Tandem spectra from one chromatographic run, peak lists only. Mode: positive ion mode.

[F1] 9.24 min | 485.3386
    482.572 : 100
    481.581 : 73
    452.304 : 77
    418.890 : 75
    401.160 : 75
    330.240 : 86
    291.035 : 89
    228.274 : 82
    214.102 : 75
    206.106 : 75

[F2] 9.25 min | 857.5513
    855.641 : 10
    839.573 : 5
    375.237 : 30
    374.233 : 100
    346.238 : 47
    226.957 : 6
    216.968 : 5
    190.084 : 6
    165.109 : 6
    164.107 : 39

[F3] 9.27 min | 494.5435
    492.555 : 62
    357.154 : 31
    354.736 : 28
    329.705 : 31
    288.919 : 41
    270.320 : 47
    260.831 : 38
    226.952 : 100
    213.101 : 29
    209.131 : 32

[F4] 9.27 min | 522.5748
    520.568 : 79
    519.809 : 74
    519.235 : 86
    501.903 : 73
    469.797 : 74
    309.356 : 100
    270.318 : 73
    270.282 : 85
    204.908 : 83
    105.068 : 70

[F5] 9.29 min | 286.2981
    284.297 : 100
    268.304 : 43
    232.127 : 20
    220.931 : 40
    217.127 : 24
    209.057 : 19
    207.208 : 18
    182.988 : 19
    156.099 : 18
    150.933 : 18

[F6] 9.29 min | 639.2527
    579.362 : 41
    579.253 : 67
    553.275 : 100
    552.269 : 86
    536.267 : 34
    535.268 : 69
    533.258 : 61
    452.223 : 38
    421.241 : 30
    394.820 : 31

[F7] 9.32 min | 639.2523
    636.288 : 54
    579.255 : 80
    572.826 : 61
    552.278 : 100
    551.272 : 79
    535.272 : 59
    503.248 : 61
    476.251 : 56
    466.233 : 83
    451.217 : 73

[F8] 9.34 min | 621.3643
    619.422 : 95
    550.240 : 82
    535.267 : 90
    393.239 : 79
    362.939 : 85
    288.210 : 80
    250.143 : 100
    243.285 : 84
    177.092 : 85
    138.093 : 92

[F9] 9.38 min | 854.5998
    852.600 : 15
    852.555 : 11
    851.600 : 10
    851.537 : 8
    566.892 : 8
    430.911 : 13
    375.237 : 20
    374.233 : 100
    226.955 : 18
    158.963 : 9

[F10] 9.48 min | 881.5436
    879.572 : 67
    638.662 : 17
    608.874 : 24
    527.302 : 18
    415.231 : 40
    414.224 : 100
    396.208 : 20
    363.946 : 15
    186.088 : 16
    164.100 : 24

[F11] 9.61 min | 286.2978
    284.292 : 100
    269.303 : 44
    268.263 : 58
    266.281 : 47
    250.282 : 50
    220.940 : 53
    209.111 : 41
    175.955 : 43
    137.090 : 42
    112.120 : 39

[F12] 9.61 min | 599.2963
    596.387 : 63
    428.316 : 66
    362.932 : 59
    279.134 : 79
    263.184 : 62
    248.092 : 96
    229.086 : 56
    166.085 : 77
    135.047 : 100
    133.104 : 60

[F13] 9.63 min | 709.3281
    673.382 : 26
    410.154 : 27
    379.312 : 33
    373.181 : 25
    301.113 : 35
    260.126 : 69
    248.093 : 100
    202.058 : 45
    166.081 : 28
    138.091 : 29

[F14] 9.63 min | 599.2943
    568.417 : 55
    451.301 : 56
    394.919 : 49
    248.091 : 83
    247.106 : 55
    173.134 : 57
    166.084 : 92
    138.090 : 100
    135.044 : 94
    121.113 : 49

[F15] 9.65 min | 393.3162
    391.266 : 98
    377.109 : 80
    344.207 : 79
    328.146 : 98
    304.812 : 79
    301.102 : 100
    296.880 : 80
    289.177 : 71
    253.757 : 80
    158.961 : 86

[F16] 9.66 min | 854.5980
    852.624 : 61
    852.533 : 53
    852.490 : 61
    613.645 : 67
    612.636 : 72
    500.801 : 51
    400.961 : 54
    381.316 : 55
    226.953 : 62
    158.961 : 100

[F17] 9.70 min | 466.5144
    463.777 : 69
    463.282 : 79
    430.272 : 70
    424.283 : 66
    412.806 : 67
    394.827 : 67
    258.067 : 81
    158.991 : 60
    155.184 : 69
    126.984 : 100

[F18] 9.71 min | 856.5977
    854.637 : 100
    852.617 : 10
    852.562 : 10
    736.806 : 10
    612.644 : 12
    583.855 : 13
    535.288 : 13
    306.154 : 10
    226.952 : 27
    214.974 : 15

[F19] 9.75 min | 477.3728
    475.456 : 32
    475.330 : 100
    474.816 : 72
    431.830 : 29
    397.247 : 30
    396.204 : 30
    332.290 : 31
    246.102 : 31
    239.088 : 30
    223.985 : 30

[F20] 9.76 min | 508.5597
    506.571 : 56
    477.397 : 49
    439.161 : 48
    253.217 : 56
    236.210 : 48
    235.206 : 100
    226.951 : 38
    226.231 : 37
    208.179 : 39
    165.125 : 35

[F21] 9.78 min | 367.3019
    365.190 : 42
    365.144 : 36
    364.989 : 44
    353.720 : 40
    301.177 : 100
    222.790 : 38
    185.104 : 53
    124.116 : 40

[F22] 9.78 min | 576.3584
    574.411 : 100
    573.849 : 62
    573.394 : 66
    573.349 : 100
    561.287 : 66
    560.376 : 66
    522.243 : 63
    226.947 : 99
    148.052 : 67
    138.058 : 62

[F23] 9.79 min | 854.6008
    852.842 : 67
    851.612 : 78
    612.645 : 79
    313.271 : 71
    226.951 : 100
    223.135 : 86
    216.969 : 86
    192.142 : 66
    107.049 : 71
    103.060 : 71

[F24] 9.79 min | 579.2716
    577.389 : 56
    576.886 : 100
    576.384 : 81
    561.286 : 56
    523.271 : 49
    515.248 : 39
    502.337 : 43
    461.231 : 38
    379.192 : 38
    235.129 : 76

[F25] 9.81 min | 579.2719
    577.404 : 65
    576.877 : 64
    576.384 : 89
    562.289 : 57
    561.284 : 54
    551.304 : 100
    551.254 : 65
    506.266 : 64
    394.218 : 62
    235.129 : 67

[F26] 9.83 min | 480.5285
    464.505 : 38
    464.441 : 35
    423.271 : 34
    368.317 : 63
    367.322 : 100
    366.887 : 35
    346.855 : 33
    275.706 : 37
    227.958 : 33
    184.888 : 33

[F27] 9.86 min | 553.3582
    551.629 : 90
    551.355 : 54
    550.623 : 79
    550.414 : 100
    504.834 : 49
    424.320 : 54
    402.296 : 49
    338.211 : 45
    214.148 : 50
    200.955 : 46

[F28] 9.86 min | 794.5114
    791.562 : 76
    724.482 : 73
    709.370 : 73
    430.375 : 81
    408.306 : 75
    377.271 : 71
    351.278 : 100
    320.859 : 71
    277.175 : 87
    238.937 : 81

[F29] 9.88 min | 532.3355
    529.878 : 100
    529.391 : 57
    529.361 : 62
    521.367 : 68
    465.223 : 48
    453.786 : 58
    452.464 : 42
    395.726 : 45
    314.247 : 44
    226.952 : 58

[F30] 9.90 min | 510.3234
    508.581 : 100
    508.318 : 7
    507.567 : 10
    493.874 : 5
    444.879 : 6
    442.881 : 5
    306.898 : 13
    256.262 : 5
    247.153 : 5
    221.140 : 5

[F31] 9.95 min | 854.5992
    852.593 : 51
    852.375 : 38
    851.585 : 63
    613.639 : 39
    612.630 : 70
    583.797 : 36
    310.238 : 37
    242.925 : 39
    226.950 : 50
    214.970 : 100

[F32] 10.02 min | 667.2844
    649.305 : 89
    589.271 : 60
    581.305 : 53
    580.306 : 59
    536.308 : 71
    503.246 : 74
    498.910 : 59
    407.220 : 46
    226.952 : 100
    158.964 : 61

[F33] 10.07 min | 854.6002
    852.625 : 46
    852.508 : 47
    851.595 : 42
    640.664 : 34
    613.647 : 50
    612.645 : 100
    494.561 : 30
    243.007 : 34
    226.953 : 65
    158.960 : 32

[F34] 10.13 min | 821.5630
    818.529 : 100
    699.260 : 69
    509.813 : 58
    498.919 : 82
    347.793 : 58
    338.119 : 57
    301.287 : 60
    299.197 : 54
    254.029 : 58
    226.951 : 95

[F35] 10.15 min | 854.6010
    851.507 : 50
    807.776 : 43
    612.639 : 100
    495.298 : 45
    413.266 : 35
    245.004 : 35
    227.995 : 37
    214.973 : 58
    164.092 : 35
    106.951 : 39

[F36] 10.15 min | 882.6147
    880.649 : 100
    639.660 : 17
    638.661 : 21
    495.564 : 13
    494.803 : 12
    494.562 : 21
    430.916 : 13
    294.941 : 12
    226.952 : 21
    216.969 : 13

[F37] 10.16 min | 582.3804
    502.355 : 50
    448.988 : 50
    306.894 : 76
    167.109 : 100
    159.116 : 89
    158.960 : 47
    157.096 : 54
    145.112 : 60
    133.104 : 48
    128.958 : 49

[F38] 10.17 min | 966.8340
    873.914 : 3
    863.725 : 3
    497.586 : 4
    496.572 : 11
    496.301 : 8
    495.569 : 41
    495.297 : 25
    495.133 : 3
    494.565 : 100
    226.955 : 4

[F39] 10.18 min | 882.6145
    880.649 : 98
    639.665 : 10
    496.302 : 15
    495.569 : 26
    495.300 : 48
    494.564 : 100
    414.273 : 13
    413.267 : 17
    362.924 : 17
    226.954 : 11

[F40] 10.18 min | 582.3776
    490.347 : 72
    483.525 : 70
    449.336 : 68
    447.917 : 93
    439.873 : 68
    312.000 : 74
    255.233 : 74
    226.953 : 100
    150.107 : 91
    137.941 : 70

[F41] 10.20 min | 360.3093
    348.871 : 35
    319.131 : 34
    313.028 : 30
    302.311 : 29
    290.929 : 29
    251.221 : 39
    226.949 : 100
    158.965 : 91
    149.805 : 29
    134.068 : 35

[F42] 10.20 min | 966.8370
    684.834 : 5
    496.574 : 5
    495.570 : 40
    495.296 : 19
    494.566 : 100
    438.314 : 4
    430.918 : 7
    378.897 : 4
    226.952 : 9
    175.090 : 4

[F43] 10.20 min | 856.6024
    854.636 : 100
    613.650 : 12
    612.646 : 15
    522.599 : 10
    228.951 : 7
    226.948 : 21
    216.966 : 14
    195.136 : 8
    158.965 : 14
    136.053 : 9

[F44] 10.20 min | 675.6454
    673.634 : 4
    339.346 : 31
    338.343 : 100
    337.098 : 3
    322.320 : 6
    321.317 : 8
    303.306 : 11
    251.240 : 4
    240.231 : 4
    212.201 : 4

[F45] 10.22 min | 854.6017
    851.476 : 45
    613.645 : 89
    612.642 : 72
    590.346 : 41
    498.937 : 50
    430.922 : 57
    245.004 : 67
    243.939 : 41
    226.954 : 100
    216.970 : 81

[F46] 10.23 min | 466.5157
    442.323 : 86
    426.167 : 100
    423.018 : 73
    352.800 : 89
    266.866 : 95
    214.253 : 82
    190.062 : 86
    158.961 : 77
    129.058 : 87
    123.835 : 82

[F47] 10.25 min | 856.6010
    854.637 : 100
    854.564 : 9
    853.555 : 9
    613.651 : 12
    612.643 : 27
    523.595 : 12
    494.566 : 8
    226.953 : 29
    216.973 : 15
    216.926 : 9

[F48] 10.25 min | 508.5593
    506.558 : 85
    492.547 : 100
    439.152 : 94
    417.254 : 85
    381.240 : 92
    346.792 : 88
    282.314 : 87
    262.911 : 83
    153.089 : 100
    147.089 : 94

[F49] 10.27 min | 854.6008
    852.492 : 44
    851.610 : 40
    809.299 : 42
    771.442 : 41
    741.362 : 43
    613.648 : 74
    612.646 : 59
    604.364 : 51
    247.096 : 43
    226.950 : 100

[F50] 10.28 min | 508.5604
    506.555 : 93
    506.293 : 75
    492.556 : 78
    371.184 : 70
    371.171 : 61
    270.315 : 63
    256.269 : 55
    226.952 : 100
    217.096 : 56
    166.087 : 60

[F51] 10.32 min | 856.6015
    854.769 : 9
    854.636 : 100
    854.474 : 8
    853.638 : 8
    613.649 : 10
    612.640 : 8
    494.569 : 7
    226.948 : 15
    216.971 : 9
    136.053 : 7

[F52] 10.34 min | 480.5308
    478.325 : 91
    477.305 : 75
    473.898 : 98
    433.233 : 76
    430.421 : 100
    395.285 : 78
    390.823 : 85
    256.305 : 93
    225.112 : 67
    118.921 : 73

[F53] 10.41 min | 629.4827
    598.400 : 16
    595.915 : 18
    369.289 : 17
    362.941 : 17
    351.332 : 20
    351.287 : 100
    321.060 : 16
    226.945 : 32
    185.139 : 20
    97.998 : 18

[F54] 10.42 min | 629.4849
    599.427 : 23
    580.504 : 28
    352.291 : 31
    351.286 : 100
    294.993 : 23
    294.941 : 24
    292.163 : 24
    263.137 : 25
    226.954 : 89
    158.962 : 37

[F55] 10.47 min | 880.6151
    878.632 : 61
    638.660 : 85
    494.571 : 60
    362.927 : 69
    336.851 : 48
    294.944 : 68
    227.954 : 54
    226.954 : 100
    216.973 : 77
    214.970 : 94

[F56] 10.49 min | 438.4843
    436.345 : 48
    411.313 : 57
    410.322 : 86
    371.166 : 100
    323.218 : 44
    270.978 : 42
    238.150 : 43
    223.122 : 42
    215.260 : 41
    214.256 : 51

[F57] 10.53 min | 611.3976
    591.396 : 56
    577.365 : 52
    549.476 : 57
    473.903 : 52
    403.203 : 66
    382.823 : 53
    310.312 : 63
    301.737 : 66
    226.948 : 100
    195.125 : 57

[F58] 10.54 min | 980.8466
    912.665 : 12
    631.317 : 14
    496.574 : 13
    495.569 : 39
    494.568 : 100
    362.929 : 23
    358.440 : 13
    267.226 : 14
    252.042 : 11
    226.951 : 18

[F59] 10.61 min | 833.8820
    566.885 : 13
    496.573 : 7
    495.570 : 32
    494.565 : 100
    482.861 : 6
    450.100 : 7
    242.928 : 5
    226.952 : 31
    164.919 : 6
    158.961 : 5

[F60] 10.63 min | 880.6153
    878.681 : 43
    878.626 : 42
    639.668 : 86
    638.661 : 60
    456.830 : 42
    430.915 : 50
    226.952 : 100
    216.991 : 42
    214.964 : 54
    158.963 : 47

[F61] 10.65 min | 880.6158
    877.743 : 29
    639.657 : 53
    638.659 : 47
    522.593 : 45
    494.557 : 53
    254.886 : 27
    244.998 : 34
    243.006 : 39
    226.951 : 100
    214.971 : 36

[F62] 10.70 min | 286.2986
    284.297 : 100
    268.299 : 8
    266.291 : 11
    244.996 : 11
    222.009 : 13
    147.118 : 12
    142.171 : 18

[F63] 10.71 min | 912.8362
    910.674 : 22
    909.660 : 34
    908.671 : 18
    811.952 : 9
    496.580 : 12
    495.573 : 42
    494.569 : 100
    362.933 : 11
    336.935 : 10
    226.952 : 25

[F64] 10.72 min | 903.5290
    702.896 : 12
    664.678 : 12
    634.874 : 13
    566.883 : 15
    498.917 : 11
    430.919 : 17
    362.934 : 16
    294.945 : 17
    226.950 : 100
    158.968 : 17

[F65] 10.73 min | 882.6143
    880.652 : 100
    638.655 : 9
    522.592 : 7
    494.564 : 13
    466.534 : 8
    294.936 : 6
    245.004 : 6
    226.950 : 9
    216.970 : 10
    214.971 : 7

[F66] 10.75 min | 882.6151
    880.758 : 7
    880.648 : 100
    879.632 : 6
    639.663 : 13
    638.650 : 16
    608.880 : 6
    430.908 : 6
    362.917 : 11
    244.997 : 7
    226.949 : 14

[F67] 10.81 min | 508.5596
    506.570 : 81
    505.336 : 52
    482.327 : 50
    453.802 : 52
    451.790 : 56
    441.305 : 57
    391.422 : 51
    306.893 : 100
    258.787 : 50
    256.303 : 92

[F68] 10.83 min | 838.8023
    836.754 : 11
    702.858 : 27
    634.872 : 24
    566.891 : 34
    498.911 : 17
    430.913 : 13
    362.923 : 14
    294.939 : 26
    226.953 : 100
    158.969 : 10

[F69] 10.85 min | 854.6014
    851.631 : 24
    640.664 : 21
    614.649 : 40
    613.647 : 36
    612.639 : 86
    438.506 : 24
    243.002 : 31
    226.952 : 100
    216.968 : 27
    214.968 : 28

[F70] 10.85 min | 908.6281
    906.662 : 100
    663.661 : 26
    634.872 : 30
    566.891 : 25
    498.900 : 38
    494.560 : 97
    430.916 : 35
    362.929 : 42
    294.937 : 24
    226.950 : 100

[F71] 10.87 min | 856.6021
    854.640 : 100
    852.598 : 4
    612.647 : 11
    500.347 : 4
    494.567 : 9
    362.929 : 6
    243.001 : 6
    226.954 : 9
    216.971 : 5
    214.974 : 6

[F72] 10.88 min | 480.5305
    477.267 : 76
    446.779 : 45
    445.195 : 45
    442.305 : 100
    441.300 : 45
    324.361 : 41
    313.334 : 41
    203.043 : 53
    99.009 : 41
    90.977 : 48

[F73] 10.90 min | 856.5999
    854.807 : 4
    854.638 : 100
    853.636 : 5
    640.689 : 3
    613.647 : 7
    612.647 : 9
    535.276 : 5
    494.558 : 4
    226.952 : 12
    214.970 : 6

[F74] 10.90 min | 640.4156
    638.640 : 49
    638.468 : 100
    637.973 : 69
    624.511 : 41
    607.388 : 59
    542.644 : 61
    370.454 : 43
    362.912 : 41
    200.122 : 43
    135.054 : 45

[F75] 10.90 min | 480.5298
    478.307 : 80
    477.320 : 100
    466.022 : 64
    441.292 : 93
    372.445 : 78
    364.887 : 73
    243.286 : 72
    242.284 : 78
    227.947 : 61
    226.952 : 64

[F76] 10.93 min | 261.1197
    259.276 : 94
    258.768 : 77
    234.108 : 72
    188.986 : 100
    156.103 : 75
    70.890 : 85
    44.910 : 72

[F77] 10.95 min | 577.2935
    575.407 : 51
    575.369 : 37
    536.271 : 71
    535.271 : 100
    507.269 : 26
    506.226 : 26
    462.248 : 34
    448.228 : 29
    441.295 : 27
    226.955 : 70

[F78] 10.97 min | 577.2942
    575.496 : 18
    574.385 : 18
    536.270 : 63
    535.270 : 100
    507.272 : 61
    507.135 : 21
    447.254 : 21
    447.220 : 21
    435.249 : 19
    371.160 : 15

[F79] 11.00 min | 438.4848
    436.292 : 37
    411.317 : 50
    410.320 : 83
    371.161 : 100
    351.247 : 28
    307.214 : 31
    301.175 : 36
    242.283 : 32
    218.927 : 27
    209.109 : 26

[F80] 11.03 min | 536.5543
    534.349 : 45
    533.329 : 56
    532.854 : 54
    499.266 : 100
    497.274 : 50
    453.792 : 37
    438.510 : 44
    336.930 : 64
    284.293 : 99
    226.951 : 53

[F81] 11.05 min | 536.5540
    534.331 : 50
    533.578 : 32
    533.364 : 32
    284.298 : 49
    270.313 : 27
    265.956 : 38
    234.894 : 29
    226.952 : 100
    224.155 : 28
    53.029 : 29

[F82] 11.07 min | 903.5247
    626.268 : 48
    625.263 : 100
    607.252 : 47
    581.273 : 42
    566.245 : 54
    565.244 : 76
    539.261 : 34
    538.255 : 94
    537.250 : 51
    503.242 : 43

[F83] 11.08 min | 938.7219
    637.677 : 11
    581.261 : 15
    523.598 : 15
    522.592 : 15
    508.577 : 17
    498.898 : 13
    430.911 : 18
    362.923 : 28
    226.951 : 100
    158.966 : 34

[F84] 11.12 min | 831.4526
    828.742 : 69
    577.285 : 44
    576.284 : 36
    556.867 : 47
    363.927 : 57
    248.095 : 100
    242.926 : 38
    226.950 : 75
    166.089 : 57
    93.121 : 36

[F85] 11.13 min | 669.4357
    634.876 : 23
    598.411 : 13
    532.351 : 14
    498.897 : 20
    431.922 : 15
    430.912 : 35
    362.929 : 42
    294.948 : 13
    226.951 : 100
    158.966 : 22

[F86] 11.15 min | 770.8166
    768.505 : 16
    702.865 : 23
    634.875 : 81
    566.889 : 17
    498.901 : 31
    430.915 : 34
    362.930 : 34
    294.939 : 24
    227.954 : 17
    226.952 : 100

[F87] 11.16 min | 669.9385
    667.931 : 27
    667.621 : 31
    667.407 : 51
    661.917 : 29
    598.898 : 25
    430.916 : 31
    421.959 : 28
    362.925 : 75
    311.301 : 45
    226.953 : 100

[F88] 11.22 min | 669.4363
    666.718 : 58
    647.758 : 47
    640.477 : 62
    582.389 : 47
    464.874 : 50
    427.321 : 49
    368.238 : 49
    362.924 : 54
    226.953 : 100
    90.977 : 47

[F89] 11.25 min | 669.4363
    667.487 : 16
    667.402 : 14
    666.981 : 33
    662.975 : 12
    498.904 : 39
    430.912 : 30
    362.929 : 37
    227.951 : 18
    226.952 : 100
    158.962 : 16

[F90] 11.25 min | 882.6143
    880.652 : 100
    639.658 : 7
    638.659 : 21
    376.232 : 5
    362.922 : 5
    270.978 : 5
    245.000 : 8
    226.951 : 13
    216.971 : 8
    214.977 : 9

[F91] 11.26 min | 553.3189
    551.637 : 10
    551.359 : 14
    551.044 : 7
    550.627 : 18
    499.282 : 17
    498.284 : 31
    497.279 : 100
    441.212 : 11
    207.178 : 6
    149.026 : 7

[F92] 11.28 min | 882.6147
    880.652 : 100
    878.906 : 5
    840.351 : 6
    639.663 : 17
    638.664 : 15
    244.997 : 6
    226.948 : 7
    214.969 : 9
    136.053 : 8
    77.937 : 6

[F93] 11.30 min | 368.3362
    327.345 : 76
    326.340 : 78
    322.221 : 19
    321.868 : 19
    312.335 : 21
    308.331 : 29
    283.316 : 25
    282.317 : 100
    201.046 : 19
    96.965 : 23

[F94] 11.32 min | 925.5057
    922.022 : 33
    801.562 : 35
    800.555 : 38
    799.555 : 94
    571.237 : 56
    521.257 : 100
    499.250 : 53
    430.916 : 55
    362.929 : 33
    226.953 : 47

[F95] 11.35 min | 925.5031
    800.556 : 56
    799.551 : 100
    603.253 : 37
    571.229 : 38
    559.230 : 32
    522.256 : 40
    521.255 : 65
    516.244 : 37
    515.241 : 44
    499.248 : 33

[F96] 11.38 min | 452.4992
    450.341 : 49
    449.357 : 100
    424.293 : 48
    413.000 : 55
    385.183 : 58
    383.209 : 55
    370.821 : 51
    256.268 : 51
    216.926 : 52
    121.968 : 54

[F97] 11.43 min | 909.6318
    906.676 : 32
    906.572 : 56
    905.568 : 100
    626.270 : 21
    567.253 : 32
    566.247 : 29
    540.265 : 21
    539.260 : 35
    538.252 : 23
    226.952 : 26

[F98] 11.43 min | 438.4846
    395.315 : 53
    394.252 : 79
    371.164 : 64
    354.216 : 79
    351.248 : 100
    307.216 : 53
    282.318 : 93
    267.178 : 53
    200.961 : 63
    188.989 : 58

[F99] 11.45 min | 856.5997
    854.639 : 100
    853.543 : 5
    613.647 : 5
    612.647 : 17
    430.915 : 7
    362.923 : 5
    226.952 : 14
    216.970 : 5
    214.970 : 4
    158.965 : 4

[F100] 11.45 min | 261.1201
    259.132 : 80
    259.107 : 43
    229.183 : 68
    215.975 : 58
    191.982 : 54
    167.063 : 58
    162.148 : 100
    150.833 : 74

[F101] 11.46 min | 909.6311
    906.664 : 34
    906.572 : 60
    905.569 : 100
    627.268 : 31
    626.270 : 22
    625.256 : 23
    540.263 : 39
    539.261 : 37
    538.257 : 32
    226.952 : 46

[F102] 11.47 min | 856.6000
    854.639 : 100
    853.670 : 5
    757.578 : 5
    613.648 : 8
    612.647 : 24
    467.527 : 5
    431.921 : 5
    244.999 : 6
    226.951 : 9
    216.970 : 10

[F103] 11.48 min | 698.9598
    695.564 : 12
    634.881 : 14
    566.891 : 36
    461.300 : 12
    430.914 : 60
    362.936 : 13
    311.303 : 14
    294.932 : 15
    226.952 : 100
    158.968 : 13

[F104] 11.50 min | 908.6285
    906.670 : 22
    905.569 : 69
    904.568 : 100
    627.272 : 23
    626.270 : 38
    625.265 : 21
    566.249 : 40
    539.258 : 42
    538.255 : 39
    226.952 : 23

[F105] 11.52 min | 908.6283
    906.665 : 14
    905.571 : 68
    904.568 : 100
    626.270 : 44
    625.264 : 19
    566.249 : 23
    539.262 : 34
    538.256 : 32
    504.248 : 15
    226.954 : 16

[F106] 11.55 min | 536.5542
    534.355 : 62
    533.813 : 55
    362.930 : 55
    330.236 : 55
    296.345 : 61
    296.300 : 53
    285.325 : 57
    284.295 : 100
    252.880 : 53
    128.949 : 55

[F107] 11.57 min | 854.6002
    852.737 : 37
    851.600 : 39
    640.676 : 21
    614.651 : 25
    613.646 : 49
    612.643 : 100
    362.927 : 43
    226.953 : 57
    216.971 : 33
    214.969 : 33

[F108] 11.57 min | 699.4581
    697.503 : 23
    634.870 : 30
    566.890 : 55
    498.900 : 26
    431.921 : 27
    430.910 : 74
    425.141 : 23
    362.928 : 49
    226.953 : 100
    158.965 : 26

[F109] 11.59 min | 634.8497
    633.114 : 14
    632.102 : 17
    631.110 : 19
    566.880 : 13
    483.527 : 15
    482.521 : 14
    430.911 : 54
    362.927 : 53
    226.951 : 100
    158.965 : 43

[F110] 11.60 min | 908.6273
    906.664 : 31
    906.569 : 22
    905.566 : 68
    904.563 : 100
    626.266 : 24
    625.261 : 25
    566.246 : 31
    539.256 : 31
    538.252 : 32
    226.950 : 21

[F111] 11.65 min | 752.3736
    749.537 : 12
    712.379 : 16
    711.382 : 48
    710.383 : 21
    709.379 : 100
    612.647 : 13
    495.568 : 13
    494.572 : 13
    265.966 : 13
    226.952 : 20

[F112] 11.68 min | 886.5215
    884.663 : 37
    883.657 : 90
    882.654 : 100
    640.674 : 9
    607.255 : 14
    547.237 : 13
    535.270 : 11
    452.292 : 11
    430.905 : 12
    243.938 : 9

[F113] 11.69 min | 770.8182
    634.875 : 37
    566.889 : 53
    500.909 : 17
    498.901 : 29
    430.914 : 91
    364.932 : 17
    362.928 : 51
    227.955 : 14
    226.953 : 100
    158.962 : 36

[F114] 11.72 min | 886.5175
    884.657 : 30
    883.656 : 81
    882.649 : 100
    638.656 : 13
    608.261 : 17
    607.252 : 18
    548.243 : 9
    547.236 : 10
    408.277 : 10
    226.953 : 19

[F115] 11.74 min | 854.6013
    719.845 : 33
    614.650 : 49
    613.643 : 79
    612.647 : 100
    566.891 : 36
    430.913 : 38
    246.005 : 34
    226.952 : 34
    214.972 : 43
    107.049 : 35

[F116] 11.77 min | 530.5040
    528.808 : 13
    528.549 : 19
    528.329 : 16
    525.933 : 14
    507.791 : 16
    497.311 : 14
    332.305 : 13
    280.278 : 18
    252.231 : 13
    226.949 : 100

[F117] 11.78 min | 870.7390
    868.818 : 11
    868.634 : 17
    868.574 : 11
    702.856 : 16
    566.895 : 12
    498.894 : 14
    464.905 : 10
    430.914 : 25
    227.953 : 17
    226.951 : 100

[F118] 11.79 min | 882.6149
    880.654 : 100
    666.686 : 7
    639.665 : 7
    638.660 : 13
    609.255 : 9
    607.259 : 11
    547.233 : 9
    362.924 : 7
    226.950 : 6
    214.972 : 6

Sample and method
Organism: Cyanobacteria
Instrument: maXis
Preparation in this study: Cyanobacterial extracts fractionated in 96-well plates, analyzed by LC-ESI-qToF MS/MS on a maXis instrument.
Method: LC-ESI-qToF MS/MS, maXis
Dataset: Cyanobacteria
Repository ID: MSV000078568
